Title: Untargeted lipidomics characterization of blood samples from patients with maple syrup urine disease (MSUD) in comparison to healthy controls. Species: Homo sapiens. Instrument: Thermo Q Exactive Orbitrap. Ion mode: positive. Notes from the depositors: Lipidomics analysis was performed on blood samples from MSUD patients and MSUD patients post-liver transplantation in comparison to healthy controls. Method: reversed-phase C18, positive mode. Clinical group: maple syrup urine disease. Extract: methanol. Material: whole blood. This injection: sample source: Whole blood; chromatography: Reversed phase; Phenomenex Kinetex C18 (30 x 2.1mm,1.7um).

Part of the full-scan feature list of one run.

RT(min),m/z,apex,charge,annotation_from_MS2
2.29,843.656,5.4e5,1,
2.29,167.034,5.1e5,-,
2.29,217.104,3.5e5,1,
2.29,251.127,3.2e5,-,C14H19O4+
2.29,221.110,2.6e5,1,C12H16N2S [M+H]+
2.31,371.315,1.4e7,1,Di(2-ethylhexyl) adipate; C22H42O4 [M+H]+
2.31,388.341,2.9e6,1,C22H46NO4+
2.31,818.588,2.2e6,1,
2.31,774.562,2.2e6,1,
2.31,393.297,1.7e6,1,
2.31,458.420,1.4e6,1,
2.31,409.271,1.1e6,1,
2.31,259.190,6.0e5,1,
2.31,783.572,6.0e5,1,
2.31,429.368,5.9e5,1,
2.31,444.404,5.1e5,1,
2.31,430.388,4.8e5,1,
2.31,472.435,3.8e5,1,
2.31,416.373,3.3e5,1,
2.31,763.604,3.2e5,-,
2.31,301.237,3.1e5,-,C17H33O4+
2.33,772.546,2.2e6,1,
2.33,796.546,3.7e5,1,
2.33,782.531,3.4e5,1,
2.35,856.510,1.4e6,1,
2.37,832.510,1.7e6,1,PS 40:8; C46H74NO10P [M+H]+
2.37,368.424,1.0e6,1,
2.37,405.299,3.4e5,1,
2.39,679.362,7.0e6,1,
2.39,708.414,6.2e6,1,
2.39,638.336,4.8e6,1,
2.39,621.309,2.6e6,-,
2.39,722.429,2.5e6,-,
2.39,338.341,2.2e6,1,C22H44NO+
2.39,673.526,1.5e6,-,SM 32:2;O2; C37H73N2O6P [M+H]+
2.39,798.562,6.0e5,1,C44H81NO9P+
2.39,756.516,5.1e5,1,
2.39,984.555,4.5e5,1,
2.39,592.469,3.2e5,-,
2.39,758.530,2.5e5,-,
2.41,808.511,8.5e5,1,PS 38:6; C44H74NO10P [M+H]+
2.41,776.576,8.3e5,1,
2.41,780.518,2.9e5,1,
2.44,130.159,7.1e5,-,
2.44,661.526,6.7e5,-,SM 31:1;O2; C36H73N2O6P [M+H]+
2.44,858.523,2.9e5,-,
2.46,419.315,5.9e6,1,C26H43O4+
2.46,876.558,3.5e6,1,
2.46,852.558,1.6e6,-,PI 34:2; C43H79O13P [M+NH4]+
2.46,477.368,1.5e6,1,
2.46,506.420,1.1e6,1,C31H56NO4+
2.46,599.502,9.5e5,1,
2.46,859.531,7.8e5,1,
2.46,719.568,6.4e5,1,C39H79N2O7P [M+H]+
2.46,441.297,4.3e5,1,
2.46,784.546,4.1e5,1,
2.46,457.271,2.9e5,1,
2.46,520.435,2.8e5,1,
2.48,784.510,1.7e6,1,PS 36:4; C42H74NO10P [M+H]+
2.48,834.526,1.1e6,1,
2.48,802.593,9.3e5,1,C44H85NO9P+
2.48,687.542,5.3e5,1,SM 33:2;O2; C38H75N2O6P [M+H]+
2.48,717.552,3.7e5,-,
2.48,732.516,2.7e5,1,
2.50,810.526,8.1e6,1,
2.50,800.577,1.4e6,1,
2.50,902.573,1.2e6,1,PI 38:5; C47H81O13P [M+NH4]+
2.50,625.517,3.4e5,-,
2.50,824.577,2.6e5,1,
2.52,675.542,4.3e7,1,SM 32:1;O2; C37H75N2O6P [M+H]+
2.52,786.524,7.6e5,1,
2.52,433.330,4.6e5,1,
2.52,552.195,4.4e5,1,
2.52,890.572,2.8e5,-,
2.54,714.504,2.6e6,1,
2.54,798.526,6.8e5,1,
2.54,854.571,5.9e5,-,
2.54,738.504,3.9e5,-,
2.54,739.510,3.1e5,-,
2.54,826.592,2.6e5,1,
2.56,701.557,4.7e7,1,SM 34:2;O2; C39H77N2O6P [M+H]+
2.56,836.541,2.0e7,1,C46H79NO10P+
2.56,801.550,4.5e6,1,
2.56,690.505,4.3e6,-,
2.56,762.526,2.5e6,-,PS 34:1; C40H76NO10P [M+H]+
2.56,829.676,9.5e5,1,
2.56,575.502,8.1e5,1,
2.56,740.519,7.8e5,-,
2.56,704.520,5.7e5,1,
2.56,825.646,4.5e5,1,
2.56,858.523,4.1e5,-,
2.56,804.606,3.3e5,1,
2.56,778.535,2.7e5,1,
2.58,904.588,7.8e6,1,
2.58,677.557,3.4e6,1,SM 32:0;O2; C37H77N2O6P [M+H]+
2.58,627.533,2.8e6,1,
2.58,887.561,1.4e6,-,
2.58,880.588,8.8e5,1,
2.58,716.520,8.8e5,1,
2.58,863.562,2.8e5,1,
2.58,889.571,2.5e5,-,
2.60,812.541,6.7e7,1,
2.60,689.557,4.0e7,1,
2.60,730.536,5.5e6,1,C40H77NO8P+
2.60,788.541,5.0e6,1,PS 36:2; C42H78NO10P [M+H]+
2.60,719.568,2.2e6,1,
2.60,429.372,2.0e6,1,C29H49O2+
2.60,727.573,1.8e6,1,C41H79N2O6P [M+H]+
2.60,721.583,1.7e6,-,
2.60,827.661,1.2e6,1,
2.60,754.536,1.1e6,1,
2.60,834.523,8.0e5,1,
2.63,838.556,1.1e7,1,
2.63,447.346,3.3e6,1,
2.63,715.573,1.5e6,-,SM 35:2;O2; C40H79N2O6P [M+H]+
2.63,505.399,5.2e5,1,
2.63,666.505,5.2e5,-,
2.63,826.556,3.9e5,1,
2.63,534.450,3.1e5,1,
2.65,756.551,1.1e7,1,
2.65,780.551,9.3e6,1,
2.65,692.521,5.2e6,1,
2.65,830.567,1.6e6,-,
2.65,577.517,1.4e6,1,C37H69O4+
2.65,675.495,4.2e5,-,
2.65,712.489,3.8e5,-,
2.67,862.622,5.1e6,-,
2.67,765.547,1.2e6,-,
2.67,1485.131,1.0e6,-,
2.67,798.562,4.8e5,1,
2.69,703.572,2.8e8,1,
2.69,840.572,1.5e7,1,
2.69,791.560,8.8e6,-,
2.69,462.145,8.4e6,1,
2.69,706.535,5.3e6,-,PC 30:0; C38H76NO8P [M+H]+
2.69,445.119,3.1e6,1,
2.69,744.551,2.6e6,1,
2.69,738.504,1.8e6,1,
2.69,776.578,1.1e6,1,
2.69,788.518,1.0e6,-,
2.69,704.511,7.6e5,-,
2.69,605.548,5.6e5,-,
2.69,1493.124,5.1e5,-,
2.71,806.566,7.2e7,1,
2.71,732.551,4.8e7,-,
2.71,729.588,3.1e7,1,SM 36:2;O2; C41H81N2O6P [M+H]+
2.71,864.622,2.9e6,-,
2.71,770.565,2.0e6,1,C43H81NO8P+
2.71,714.505,1.4e6,1,
2.71,866.631,4.8e5,-,
2.71,1461.129,3.5e5,-,
2.71,795.567,3.3e5,-,
2.71,169.170,3.1e5,-,
2.71,862.555,2.9e5,-,
2.71,461.361,2.8e5,-,
2.73,782.567,2.4e8,1,
2.73,717.588,1.0e7,1,SM 35:1;O2; C40H81N2O6P [M+H]+
2.73,816.619,4.4e6,1,
2.73,369.350,3.4e6,1,C27H45+
2.73,707.594,3.2e6,-,
2.73,832.582,3.1e6,1,
2.73,840.618,1.7e6,1,
2.73,755.604,1.0e6,-,SM 38:3;O2; C43H83N2O6P [M+H]+
2.73,804.548,7.6e5,1,
2.73,195.639,4.5e5,-,
2.73,866.585,3.6e5,-,
2.73,1475.145,2.9e5,-,
2.75,758.567,5.5e8,1,PC 34:2; C42H80NO8P [M+H]+
2.75,808.581,3.1e7,1,
2.75,761.576,1.3e7,-,
2.75,764.519,1.1e7,1,C43H75NO8P+
2.75,720.551,2.8e6,1,
2.75,690.505,1.9e6,-,
2.77,784.581,1.1e8,1,
2.77,740.520,5.8e7,1,PE 36:4; C41H74NO8P [M+H]+
2.77,746.567,7.0e6,1,
2.77,722.510,1.7e6,1,C41H73NO7P+
2.77,599.501,5.1e5,-,
2.77,762.503,4.7e5,-,
2.77,821.588,2.6e5,-,
2.79,766.536,3.5e7,1,
2.79,716.521,2.7e7,1,C39H75NO8P+
2.79,742.535,2.5e7,1,
2.79,766.572,1.3e7,1,
2.79,796.582,4.2e6,1,
2.79,842.633,8.1e5,-,
2.79,720.602,3.4e5,-,
2.81,734.568,1.1e8,1,
2.81,731.604,7.5e7,1,
2.81,768.587,2.4e7,1,
2.81,742.572,1.2e7,1,
2.81,772.583,1.2e7,1,C43H82NO8P [M+H]+
2.81,748.526,9.4e6,1,C43H75NO7P+
2.81,792.587,3.8e6,1,
2.81,756.549,9.9e5,-,
2.81,818.600,9.3e5,1,
2.81,704.522,8.7e5,-,
2.81,1465.162,8.6e5,-,
2.81,1477.096,7.9e5,-,
2.81,807.634,6.8e5,-,
